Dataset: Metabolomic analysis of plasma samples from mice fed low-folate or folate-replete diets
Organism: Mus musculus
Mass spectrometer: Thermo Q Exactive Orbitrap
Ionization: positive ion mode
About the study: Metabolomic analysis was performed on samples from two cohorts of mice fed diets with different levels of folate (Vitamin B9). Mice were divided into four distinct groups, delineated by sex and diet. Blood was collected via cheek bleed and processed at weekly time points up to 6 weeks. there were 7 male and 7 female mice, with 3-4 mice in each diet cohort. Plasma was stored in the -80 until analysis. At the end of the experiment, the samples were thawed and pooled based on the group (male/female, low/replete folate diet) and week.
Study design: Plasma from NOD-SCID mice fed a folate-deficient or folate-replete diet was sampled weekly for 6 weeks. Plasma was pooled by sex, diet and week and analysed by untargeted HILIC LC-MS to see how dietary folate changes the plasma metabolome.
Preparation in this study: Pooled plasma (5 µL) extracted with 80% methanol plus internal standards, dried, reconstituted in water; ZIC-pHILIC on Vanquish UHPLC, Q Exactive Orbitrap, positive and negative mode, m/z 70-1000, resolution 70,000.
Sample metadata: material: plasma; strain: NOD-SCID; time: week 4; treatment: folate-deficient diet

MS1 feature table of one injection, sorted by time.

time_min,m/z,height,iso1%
4.73,136.087,9.2e4,-
4.73,200.165,7.3e4,-
4.73,135.096,7.3e4,-
4.73,137.071,7.0e4,-
4.73,828.550,6.4e4,-
4.73,421.173,5.3e4,-
4.73,149.026,5.1e4,-
4.73,812.670,4.7e4,-
4.75,118.082,3.3e5,-
4.75,137.046,1.0e5,-
4.75,89.090,8.5e4,-
4.75,87.511,7.7e4,-
4.75,339.141,7.0e4,-
4.75,140.071,6.8e4,-
4.75,248.164,5.7e4,-
4.75,156.110,5.0e4,-
4.75,328.202,4.9e4,-
4.75,114.034,4.4e4,-
4.77,342.160,1.7e5,-
4.77,127.087,6.1e4,-
4.77,134.071,5.6e4,-
4.77,230.118,5.5e4,-
4.77,120.056,4.5e4,-
4.79,135.107,7.2e4,-
4.79,220.133,7.0e4,-
4.79,208.072,5.5e4,-
4.79,788.668,4.2e4,-
4.79,92.732,4.2e4,-
4.81,248.064,9.7e4,-
4.81,176.071,8.6e4,-
4.81,193.083,6.5e4,-
4.81,237.087,5.9e4,-
4.81,200.128,5.2e4,-
4.81,155.082,5.1e4,-
4.81,805.554,5.0e4,-
4.83,112.051,3.0e5,-
4.83,86.951,9.1e4,-
4.83,90.066,8.9e4,-
4.83,289.212,8.6e4,-
4.83,144.928,6.6e4,-
4.83,437.170,6.0e4,-
4.85,113.060,9.9e4,-
4.85,123.117,7.9e4,-
4.85,130.065,7.8e4,-
4.85,84.508,7.8e4,-
4.85,262.165,6.6e4,-
4.85,628.537,6.3e4,-
4.85,245.095,5.7e4,-
4.85,127.112,5.5e4,-
4.85,169.061,5.3e4,-
4.87,215.139,9.2e4,-
4.87,691.620,7.8e4,-
4.87,87.510,7.3e4,-
4.87,126.055,6.1e4,-
4.87,192.888,5.5e4,-
4.89,85.076,3.8e5,-
4.89,168.150,1.4e5,-
4.89,366.210,1.2e5,-
4.89,203.184,7.5e4,-
4.89,84.056,6.7e4,-
4.89,171.063,6.5e4,-
4.89,116.016,5.5e4,-
4.89,116.115,5.4e4,-
4.91,149.081,1.4e5,-
4.91,144.138,1.2e5,-
4.91,163.042,6.3e4,-
4.91,406.222,4.6e4,-
4.91,207.088,4.5e4,-
4.91,254.140,4.2e4,-
4.93,166.078,1.6e5,-
4.93,297.160,1.2e5,-
4.93,245.150,1.2e5,-
4.93,227.103,6.6e4,-
4.93,254.175,5.6e4,-
4.93,137.071,5.3e4,-
4.93,279.232,5.0e4,-
4.95,181.053,1.6e5,-
4.95,93.070,1.4e5,-
4.95,168.093,1.3e5,-
4.95,177.055,7.7e4,-
4.95,462.146,6.4e4,-
4.95,159.113,6.2e4,-
4.95,236.916,5.5e4,-
4.95,211.097,5.3e4,-
4.97,120.076,1.6e5,-
4.97,207.113,1.5e5,-
4.97,298.114,1.2e5,-
4.97,248.186,8.6e4,-
4.97,179.064,6.2e4,-
4.97,135.117,6.1e4,-
4.97,171.100,5.0e4,-
4.99,400.244,3.6e5,-
4.99,253.180,6.6e4,-
4.99,192.138,6.3e4,-
5.01,313.176,3.4e5,19
5.01,210.050,3.0e5,-
5.01,190.086,1.7e5,-
5.01,404.218,1.1e5,-
5.01,208.108,1.1e5,-
5.01,396.168,8.5e4,-
5.01,168.066,5.2e4,-
5.01,338.161,4.6e4,-
5.03,149.060,4.8e5,15
5.03,131.049,4.6e5,-
5.03,103.054,4.6e5,-
5.03,229.155,4.4e5,-
5.03,213.094,3.5e5,-
5.03,158.090,2.2e5,-
5.03,548.297,1.9e5,-
5.03,140.079,1.9e5,-
5.03,220.077,1.4e5,-
5.03,90.066,1.1e5,-
5.03,121.078,1.0e5,-
5.03,87.044,9.4e4,-
5.03,90.055,9.3e4,-
5.03,262.144,6.7e4,-
5.03,336.147,6.4e4,-
5.03,174.107,6.0e4,-
5.03,71.085,5.9e4,-
5.03,167.045,5.5e4,-
5.05,215.094,2.6e5,-
5.05,380.173,1.1e5,-
5.05,277.199,1.1e5,-
5.05,169.085,1.1e5,-
5.05,107.049,1.1e5,-
5.05,144.081,9.7e4,-
5.05,178.118,9.6e4,-
5.05,87.511,9.4e4,-
5.05,152.107,9.1e4,-
5.05,84.508,8.6e4,-
5.05,200.128,8.6e4,-
5.05,244.133,7.8e4,-
5.05,119.073,7.8e4,-
5.05,89.618,7.4e4,-
5.05,123.117,6.7e4,-
5.05,130.032,6.6e4,-
5.05,95.085,6.5e4,-
5.05,182.118,6.5e4,-
5.05,315.253,6.2e4,-
5.05,500.890,5.9e4,-
5.05,201.087,5.6e4,-
5.07,371.315,9.7e4,-
5.07,199.116,9.6e4,-
5.07,244.064,9.5e4,-
5.07,246.134,9.1e4,-
5.07,176.106,9.1e4,-
5.07,217.140,7.3e4,-
5.07,318.170,5.9e4,-
5.07,176.052,5.7e4,-
5.07,902.814,5.5e4,-
5.07,815.631,5.4e4,-
5.07,768.588,5.1e4,-
5.09,171.077,2.0e5,-
5.09,212.011,1.5e5,-
5.09,176.107,1.2e5,-
5.09,91.054,1.1e5,-
5.09,212.112,1.1e5,-
5.09,166.143,1.1e5,-
5.09,120.115,1.0e5,-
5.09,136.087,9.9e4,-
5.09,86.951,9.8e4,-
5.09,558.324,9.6e4,-
5.09,393.290,9.3e4,-
5.09,167.084,9.1e4,-
5.09,77.038,9.0e4,-
5.09,230.158,8.7e4,-
5.09,549.301,8.0e4,-
5.09,280.121,6.9e4,-
5.09,421.200,6.9e4,-
5.09,187.108,6.6e4,-
5.09,414.245,6.4e4,-
5.09,124.112,6.2e4,-
5.09,176.175,6.1e4,-
5.09,830.566,6.0e4,-
5.09,330.203,6.0e4,-
5.09,328.202,5.9e4,-
5.09,129.143,5.8e4,-
5.09,84.620,5.1e4,-
5.09,100.039,5.0e4,-
5.11,212.081,2.1e5,-
5.11,732.553,9.5e4,-
5.11,239.149,8.5e4,-
5.11,200.165,8.5e4,-
5.11,89.729,4.3e4,-
5.13,124.076,9.0e4,-
5.13,151.061,7.7e4,-
5.13,194.886,4.8e4,-
5.13,181.122,4.2e4,-
5.15,165.076,1.7e5,-
5.15,363.158,9.1e4,-
5.15,269.074,8.2e4,-
5.15,146.081,8.1e4,-
5.15,732.608,5.6e4,-
5.15,84.056,5.5e4,-
5.15,72.081,4.6e4,-
5.17,336.181,9.8e4,-
5.17,84.508,8.6e4,-
5.17,278.196,8.0e4,-
5.17,182.102,6.8e4,-
5.17,151.123,5.6e4,-
